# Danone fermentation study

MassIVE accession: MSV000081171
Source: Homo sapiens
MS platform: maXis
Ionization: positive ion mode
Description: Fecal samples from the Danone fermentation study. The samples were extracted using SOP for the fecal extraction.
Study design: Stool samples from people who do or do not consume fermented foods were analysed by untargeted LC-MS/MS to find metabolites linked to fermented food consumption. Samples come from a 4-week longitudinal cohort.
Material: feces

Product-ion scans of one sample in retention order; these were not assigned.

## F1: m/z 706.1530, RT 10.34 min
msms:
  117.0911: 12
  337.1014: 8
  351.2221: 8
  365.1367: 100
  366.1451: 31
  686.8071: 61
  687.1439: 51
  687.4763: 24
  687.7952: 18
  688.1295: 8
  702.5077: 9
  704.1556: 18
  704.4716: 16
  706.1479: 88

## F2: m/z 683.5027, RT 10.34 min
msms:
  117.0905: 53
  244.1654: 47
  267.1766: 47
  305.8736: 50
  366.1382: 48
  389.2505: 56
  438.2881: 55
  447.2935: 100
  467.3091: 42
  496.3318: 51
  505.3340: 56
  563.3788: 52
  621.4184: 44
  679.4636: 92

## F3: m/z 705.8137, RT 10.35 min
msms:
  117.0918: 9
  329.1953: 8
  337.1033: 8
  365.1352: 100
  366.1385: 30
  505.3429: 8
  563.3748: 7
  621.4170: 9
  679.4698: 11
  686.8020: 48
  687.1421: 51
  687.4763: 27
  704.1597: 7
  705.8155: 100

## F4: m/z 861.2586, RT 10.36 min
msms:
  87.0427: 5
  273.1819: 5
  291.2097: 4
  737.4886: 5
  803.2242: 17
  803.5550: 7
  857.6644: 26
  858.0811: 5
  858.6025: 7
  858.6498: 7
  859.2676: 16
  859.4347: 5
  859.6150: 16
  861.2599: 100

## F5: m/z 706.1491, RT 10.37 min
msms:
  99.0791: 8
  186.1228: 6
  273.1885: 5
  365.1361: 51
  366.1448: 11
  387.2466: 6
  467.3034: 7
  686.8041: 22
  687.1429: 26
  687.4734: 19
  703.8223: 16
  704.1599: 17
  704.4833: 22
  706.1447: 100

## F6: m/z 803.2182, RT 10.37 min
msms:
  99.0797: 5
  175.1308: 5
  233.1738: 5
  244.1683: 6
  337.1073: 5
  641.9375: 8
  687.1533: 5
  687.4708: 5
  799.6064: 7
  800.5582: 12
  800.8801: 8
  801.2279: 16
  801.5726: 30
  803.2224: 100

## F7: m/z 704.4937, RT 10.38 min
msms:
  81.0309: 14
  101.0947: 19
  117.0832: 9
  200.1208: 14
  215.1441: 11
  267.1761: 11
  365.1358: 100
  366.1411: 9
  467.3131: 11
  686.7960: 17
  686.8351: 9
  687.1360: 26
  698.5092: 8
  702.4946: 19

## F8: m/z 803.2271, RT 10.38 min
msms:
  87.0423: 5
  117.0909: 6
  273.1894: 4
  364.2580: 5
  409.2639: 4
  496.8325: 4
  670.9632: 4
  799.9066: 4
  800.4808: 6
  800.5250: 6
  800.5781: 4
  801.2385: 13
  801.5613: 16
  803.2206: 100

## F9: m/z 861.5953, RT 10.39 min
msms:
  81.0290: 8
  117.0911: 7
  215.1417: 7
  563.3786: 8
  802.8757: 7
  841.9350: 7
  853.5841: 6
  857.6583: 10
  858.0647: 7
  858.6616: 21
  859.2797: 17
  859.6212: 28
  859.9521: 20
  861.5986: 100

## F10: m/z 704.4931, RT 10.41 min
msms:
  81.0310: 17
  87.0441: 23
  117.0896: 26
  175.1343: 21
  200.1210: 16
  203.1269: 20
  229.1490: 17
  233.1707: 22
  325.2213: 15
  365.1340: 100
  419.2504: 17
  621.4167: 17
  686.7916: 22
  704.4923: 54

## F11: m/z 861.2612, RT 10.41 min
msms:
  554.3694: 7
  612.4059: 4
  795.5557: 5
  802.8865: 7
  845.5911: 5
  857.6673: 26
  857.9864: 4
  858.0857: 6
  858.5974: 6
  858.6806: 19
  858.9380: 6
  859.2708: 21
  859.6060: 28
  861.2604: 100

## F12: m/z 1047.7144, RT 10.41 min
msms:
  87.0430: 10
  233.1734: 7
  960.6658: 5
  1018.7070: 5
  1023.6907: 10
  1024.7019: 6
  1043.2965: 6
  1044.2258: 15
  1044.7159: 16
  1045.1671: 7
  1045.2354: 24
  1045.7185: 8
  1046.2134: 9
  1047.7146: 100

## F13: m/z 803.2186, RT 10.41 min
msms:
  87.0434: 7
  157.1201: 6
  175.1275: 6
  389.2430: 5
  447.2874: 5
  467.8159: 4
  679.4506: 8
  787.2161: 4
  799.9253: 4
  800.5389: 4
  800.8838: 7
  801.2342: 15
  801.5643: 26
  803.2157: 100

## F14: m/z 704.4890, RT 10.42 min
msms:
  87.0425: 49
  117.0909: 26
  175.1322: 16
  267.1742: 13
  273.1883: 15
  365.1329: 100
  390.2548: 14
  554.3698: 14
  561.3503: 14
  621.4130: 19
  679.4509: 14
  686.7792: 14
  702.4934: 13
  704.4802: 37

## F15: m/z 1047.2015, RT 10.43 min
msms:
  87.0443: 19
  175.1318: 4
  203.1302: 3
  358.9608: 4
  737.4948: 6
  1018.7257: 4
  1023.7012: 8
  1024.2004: 7
  1024.7023: 6
  1043.2495: 4
  1044.2284: 27
  1044.7343: 10
  1045.2275: 19
  1047.2025: 100

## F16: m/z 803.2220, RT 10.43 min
msms:
  157.1221: 5
  175.1297: 10
  215.1387: 6
  247.8300: 5
  345.2397: 4
  545.3682: 4
  737.4944: 6
  795.8900: 5
  800.2413: 4
  800.5513: 6
  800.8810: 7
  801.2218: 11
  801.5605: 16
  803.2153: 100

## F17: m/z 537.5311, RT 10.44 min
msms:
  281.2925: 16
  282.2767: 100
  283.2812: 20
  299.3040: 19
  300.3070: 6
  537.5321: 54

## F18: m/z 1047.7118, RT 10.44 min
msms:
  87.0427: 13
  559.5110: 3
  911.6330: 3
  960.6327: 3
  1023.7050: 6
  1024.1998: 8
  1024.6995: 4
  1043.6893: 2
  1044.2175: 18
  1044.4285: 3
  1044.7324: 11
  1045.2236: 18
  1045.7391: 15
  1047.7108: 100

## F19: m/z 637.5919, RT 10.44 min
msms:
  87.0424: 11
  90.9766: 5
  101.0691: 100
  229.1313: 4
  233.0746: 4
  282.2769: 7
  325.1994: 4
  337.1044: 11
  338.1035: 4
  365.1356: 5
  537.5186: 11
  605.5212: 4
  634.4181: 4
  635.4891: 5

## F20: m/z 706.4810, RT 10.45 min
msms:
  87.0431: 7
  117.0905: 6
  200.1205: 4
  233.1754: 4
  365.1330: 10
  366.1352: 4
  447.2924: 4
  505.3324: 4
  703.8129: 6
  704.1475: 10
  704.4821: 9
  704.8262: 5
  704.9770: 6
  706.4786: 100

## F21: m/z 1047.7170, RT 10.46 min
msms:
  87.0483: 5
  117.0911: 6
  621.4205: 2
  679.4368: 2
  680.4599: 2
  966.6512: 3
  1023.6848: 4
  1024.1937: 7
  1024.6797: 4
  1044.2235: 11
  1044.7167: 7
  1045.2396: 18
  1045.7426: 11
  1047.7126: 100

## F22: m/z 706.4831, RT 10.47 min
msms:
  81.0299: 4
  87.0424: 4
  117.0908: 4
  267.1761: 4
  273.1867: 4
  305.8693: 3
  365.1365: 12
  389.2563: 3
  621.4240: 3
  703.8171: 4
  704.1588: 5
  704.4907: 8
  704.8349: 9
  706.4828: 100

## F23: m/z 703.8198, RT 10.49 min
msms:
  81.0308: 42
  87.0429: 52
  117.0906: 35
  305.8728: 31
  365.1339: 100
  389.2522: 43
  409.2658: 34
  438.2914: 37
  447.2949: 32
  525.3533: 46
  563.3725: 36
  679.4656: 43
  698.8317: 39
  703.8196: 47

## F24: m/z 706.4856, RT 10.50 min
msms:
  87.0432: 4
  99.0799: 3
  117.0906: 4
  157.1216: 3
  175.1309: 2
  247.8319: 4
  365.1350: 7
  505.3341: 2
  679.4547: 3
  703.8137: 3
  704.1526: 4
  704.4952: 9
  704.8326: 8
  706.4844: 100

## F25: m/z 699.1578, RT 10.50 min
msms:
  87.0437: 100
  99.0815: 37
  233.1721: 37
  267.1793: 59
  380.2440: 37
  389.2539: 51
  438.2874: 57
  447.2834: 40
  467.3120: 44
  525.3475: 39
  559.5112: 51
  696.1286: 57
  696.4717: 72
  696.7974: 50

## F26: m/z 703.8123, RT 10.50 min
msms:
  87.0448: 59
  117.0911: 100
  175.1308: 48
  267.1782: 34
  365.1323: 95
  389.2503: 39
  409.2649: 49
  438.2898: 45
  447.2978: 45
  496.3226: 36
  505.3301: 54
  563.3771: 46
  679.4600: 56
  703.8190: 58

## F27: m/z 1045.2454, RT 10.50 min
msms:
  87.0442: 50
  115.0743: 13
  389.2569: 14
  563.3775: 20
  679.4602: 29
  737.4956: 20
  795.5441: 22
  853.5910: 24
  911.6378: 23
  1023.7065: 22
  1024.1895: 23
  1041.7599: 25
  1042.7605: 24
  1045.2457: 100

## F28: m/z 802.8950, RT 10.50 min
msms:
  81.0319: 6
  175.1320: 7
  283.2663: 5
  313.1882: 4
  389.2443: 5
  438.7964: 4
  447.2854: 5
  583.3923: 5
  795.5585: 6
  799.5170: 5
  800.5659: 6
  800.8760: 5
  801.2382: 20
  802.8903: 100

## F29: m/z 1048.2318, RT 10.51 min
msms:
  87.0424: 4
  795.5554: 2
  853.5948: 2
  1024.2162: 2
  1024.7054: 2
  1025.2014: 2
  1044.2283: 12
  1044.7329: 11
  1045.1624: 2
  1045.2476: 11
  1045.7522: 18
  1046.2500: 10
  1046.7046: 43
  1048.2286: 100

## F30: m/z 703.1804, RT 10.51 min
msms:
  87.0436: 100
  117.0919: 68
  233.1734: 59
  247.8297: 63
  365.1368: 79
  380.2474: 59
  389.2487: 57
  409.2661: 55
  447.2926: 62
  505.3337: 61
  525.3528: 60
  563.3793: 55
  679.4573: 69
  699.4882: 61

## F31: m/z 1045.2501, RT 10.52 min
msms:
  87.0429: 28
  99.0813: 16
  117.0899: 25
  505.3379: 20
  679.4746: 18
  680.4670: 16
  737.5006: 17
  738.4798: 14
  795.5493: 23
  796.5510: 16
  853.5867: 31
  1023.7041: 18
  1024.7118: 16
  1045.2421: 100

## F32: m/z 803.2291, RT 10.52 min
msms:
  87.0439: 5
  101.0971: 4
  157.1268: 4
  273.1888: 5
  363.9150: 5
  438.2817: 5
  467.3140: 6
  525.8518: 5
  706.4959: 6
  795.5553: 9
  800.5395: 5
  801.2359: 12
  801.5657: 12
  803.2191: 100

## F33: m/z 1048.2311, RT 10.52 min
msms:
  215.1437: 1
  233.1739: 1
  340.7408: 1
  621.4134: 2
  679.4635: 2
  854.5947: 2
  969.6573: 2
  1044.2299: 9
  1044.7346: 9
  1045.2498: 15
  1045.7484: 11
  1046.2582: 12
  1046.7059: 32
  1048.2301: 100

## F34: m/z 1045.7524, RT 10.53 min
msms:
  81.0322: 13
  87.0431: 29
  115.0751: 23
  117.0900: 29
  291.2200: 16
  563.3741: 33
  679.4525: 28
  969.6761: 28
  1023.7040: 21
  1024.2020: 20
  1024.7227: 14
  1042.7435: 27
  1044.2366: 67
  1045.7577: 100

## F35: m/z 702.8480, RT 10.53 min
msms:
  87.0439: 100
  117.0911: 94
  305.8734: 88
  380.2428: 77
  389.2512: 87
  409.2690: 74
  438.2840: 70
  447.2895: 89
  467.3098: 71
  496.3306: 98
  505.3286: 76
  563.3787: 96
  679.4562: 88
  699.4705: 73

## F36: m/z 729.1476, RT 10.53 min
msms:
  685.4313: 100
  686.4384: 67
  687.4518: 13
  705.8066: 24
  706.1500: 45
  706.4863: 58
  706.8166: 46
  706.8891: 9
  707.1568: 26
  725.4946: 12
  725.5980: 15
  725.8311: 11
  727.4711: 47
  727.5938: 9

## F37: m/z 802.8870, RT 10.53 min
msms:
  87.0424: 6
  117.0920: 12
  244.1734: 7
  363.9170: 7
  380.2511: 6
  447.2980: 6
  505.3381: 6
  612.4103: 5
  706.4882: 6
  799.5191: 5
  800.5512: 6
  800.8839: 9
  801.2234: 12
  802.8903: 100

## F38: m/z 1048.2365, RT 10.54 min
msms:
  87.0421: 3
  447.2917: 2
  505.3386: 2
  795.5481: 2
  853.5886: 2
  911.6342: 2
  912.6268: 2
  1044.2229: 6
  1044.7334: 5
  1045.2444: 14
  1045.7544: 16
  1046.2603: 8
  1046.7061: 28
  1048.2307: 100

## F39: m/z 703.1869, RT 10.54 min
msms:
  117.0904: 100
  175.1318: 64
  244.1673: 57
  305.8724: 47
  365.1398: 64
  389.2509: 48
  409.2729: 58
  447.2912: 50
  467.3098: 48
  505.3302: 46
  563.3780: 64
  621.4181: 57
  679.4556: 83
  699.4775: 45

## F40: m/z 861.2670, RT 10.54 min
msms:
  496.3266: 9
  525.3427: 4
  554.8738: 3
  583.8936: 5
  737.5114: 6
  795.5575: 4
  797.5560: 4
  803.2284: 4
  803.8879: 4
  857.6743: 18
  858.6653: 10
  859.2875: 20
  859.6141: 24
  861.2643: 100

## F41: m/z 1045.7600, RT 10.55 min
msms:
  99.0783: 16
  117.0911: 26
  175.1278: 16
  563.3741: 22
  621.4188: 18
  737.5149: 25
  795.5380: 19
  911.6272: 13
  1023.7129: 19
  1024.7068: 16
  1037.2518: 15
  1043.2803: 18
  1044.2190: 27
  1045.7559: 100

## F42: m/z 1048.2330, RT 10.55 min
msms:
  117.0903: 2
  447.3005: 2
  563.3796: 2
  737.5145: 1
  796.5498: 1
  853.5809: 1
  912.6321: 2
  1044.2347: 3
  1044.7281: 6
  1045.2468: 14
  1045.7526: 12
  1046.2556: 8
  1046.7053: 15
  1048.2311: 100

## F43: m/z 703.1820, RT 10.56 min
msms:
  81.0309: 54
  117.0911: 84
  186.1241: 56
  267.1748: 62
  325.2241: 61
  365.1330: 55
  389.2503: 60
  409.2702: 70
  438.2878: 67
  467.3060: 78
  505.3319: 73
  563.3781: 61
  621.4210: 100
  679.4647: 95

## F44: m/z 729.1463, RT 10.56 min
msms:
  87.0422: 9
  685.4358: 100
  686.4366: 48
  705.8113: 13
  706.1544: 70
  706.4858: 98
  706.8195: 67
  707.1536: 25
  707.4825: 11
  725.4958: 30
  725.8292: 15
  726.1483: 12
  726.5070: 16
  727.4735: 65

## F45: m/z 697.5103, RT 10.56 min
msms:
  81.0323: 69
  87.0427: 70
  99.0814: 96
  117.0918: 62
  305.8696: 60
  409.2700: 73
  438.2871: 81
  438.7890: 84
  447.2955: 100
  467.3077: 85
  496.3305: 67
  525.3516: 70
  679.4543: 64
  695.9765: 83

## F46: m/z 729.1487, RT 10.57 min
msms:
  685.4351: 92
  686.4343: 29
  687.4415: 10
  706.1525: 100
  706.4860: 85
  706.8248: 62
  707.1523: 19
  707.4836: 11
  725.1508: 14
  725.4908: 21
  725.5872: 10
  725.8307: 21
  726.1575: 12
  727.4747: 49

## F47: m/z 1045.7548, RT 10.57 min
msms:
  87.0426: 20
  99.0812: 19
  215.1477: 14
  505.3368: 21
  621.4174: 23
  679.4603: 14
  737.4990: 28
  738.5136: 20
  795.5535: 22
  853.5866: 21
  911.6354: 26
  1042.7994: 16
  1044.2306: 25
  1045.7467: 100

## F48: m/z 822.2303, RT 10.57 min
msms:
  81.0314: 13
  87.0439: 19
  203.1227: 9
  706.1400: 11
  706.8120: 12
  786.0398: 10
  802.8823: 14
  803.2188: 15
  803.5634: 11
  818.5898: 16
  819.9115: 31
  820.2375: 47
  820.5731: 43
  822.2189: 100

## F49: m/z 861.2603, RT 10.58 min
msms:
  99.0783: 4
  496.3326: 4
  525.3513: 3
  554.3712: 4
  706.4900: 3
  795.5264: 5
  857.6721: 10
  857.9642: 4
  858.6653: 10
  858.9680: 3
  859.2703: 19
  859.6154: 23
  859.7076: 4
  861.2662: 100

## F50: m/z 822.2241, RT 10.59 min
msms:
  81.0312: 11
  87.0422: 35
  472.3148: 10
  476.2921: 11
  706.4808: 11
  706.8028: 10
  806.2305: 10
  818.2743: 13
  818.5768: 11
  819.6606: 10
  819.9150: 20
  820.2361: 53
  820.5751: 35
  822.2225: 100

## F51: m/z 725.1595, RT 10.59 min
msms:
  87.0452: 9
  685.4386: 92
  686.4404: 46
  687.4388: 9
  706.1493: 57
  706.4873: 100
  706.8104: 45
  707.1613: 14
  721.4982: 12
  722.1734: 9
  722.5026: 12
  723.1666: 15
  723.4864: 11
  725.1578: 69

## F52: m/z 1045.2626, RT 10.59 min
msms:
  157.1233: 16
  175.1288: 14
  389.2471: 12
  505.3344: 12
  563.3815: 29
  621.4138: 22
  679.4575: 22
  737.5071: 18
  795.5468: 28
  796.5450: 14
  853.5800: 20
  911.6392: 19
  1027.7086: 14
  1045.2516: 100

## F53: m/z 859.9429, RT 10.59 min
msms:
  99.0833: 37
  117.0908: 36
  157.1000: 29
  337.1044: 26
  496.3310: 43
  496.8271: 29
  525.3488: 29
  559.5214: 27
  699.4792: 26
  737.5025: 35
  802.8906: 54
  803.5491: 27
  857.6681: 100
  859.9473: 90

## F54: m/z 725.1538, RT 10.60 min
msms:
  87.0439: 28
  397.3785: 10
  685.3683: 10
  685.4338: 99
  686.4399: 36
  705.8155: 10
  706.1490: 75
  706.4871: 93
  706.8202: 59
  707.1553: 39
  721.5143: 10
  723.1746: 12
  723.4951: 28
  725.1534: 100

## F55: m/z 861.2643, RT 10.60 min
msms:
  438.2860: 4
  447.3024: 6
  496.3335: 4
  795.5538: 5
  802.8954: 5
  803.2104: 6
  803.5548: 5
  853.5893: 5
  857.6636: 12
  858.5901: 5
  858.6786: 11
  859.2665: 9
  859.6147: 27
  861.2665: 100

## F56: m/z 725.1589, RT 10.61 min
msms:
  87.0452: 14
  663.4470: 6
  685.4363: 76
  686.4357: 26
  706.1531: 53
  706.4868: 63
  706.8179: 15
  707.1618: 12
  721.5156: 11
  722.2364: 5
  722.5102: 9
  723.1638: 22
  723.4958: 36
  725.1534: 100

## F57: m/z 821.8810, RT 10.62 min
msms:
  87.0443: 20
  337.1070: 10
  706.4812: 16
  707.4768: 7
  801.5379: 8
  803.5673: 7
  803.8893: 9
  806.2208: 13
  806.5585: 8
  807.2092: 8
  818.2435: 8
  819.8925: 15
  820.2494: 21
  821.8859: 100

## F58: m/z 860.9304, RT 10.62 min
msms:
  99.0781: 5
  438.2906: 4
  496.8406: 4
  525.3465: 8
  554.3759: 5
  554.8726: 6
  583.3931: 6
  641.4474: 5
  738.4949: 5
  802.8759: 5
  857.6816: 13
  858.6661: 8
  859.2805: 16
  860.9272: 100

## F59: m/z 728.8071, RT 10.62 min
msms:
  685.4328: 76
  686.4372: 31
  706.1546: 63
  706.4822: 75
  706.8154: 67
  707.1431: 16
  724.8199: 17
  725.1544: 65
  725.4927: 100
  725.5913: 15
  725.6158: 17
  725.8248: 68
  726.1632: 26
  726.5974: 13

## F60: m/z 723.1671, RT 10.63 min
msms:
  87.0443: 49
  117.0883: 9
  588.5308: 8
  684.9537: 9
  685.4391: 100
  686.4432: 42
  706.4828: 15
  715.6318: 8
  718.4921: 9
  720.4765: 12
  720.5626: 13
  721.5092: 33
  721.5815: 12
  723.1669: 46
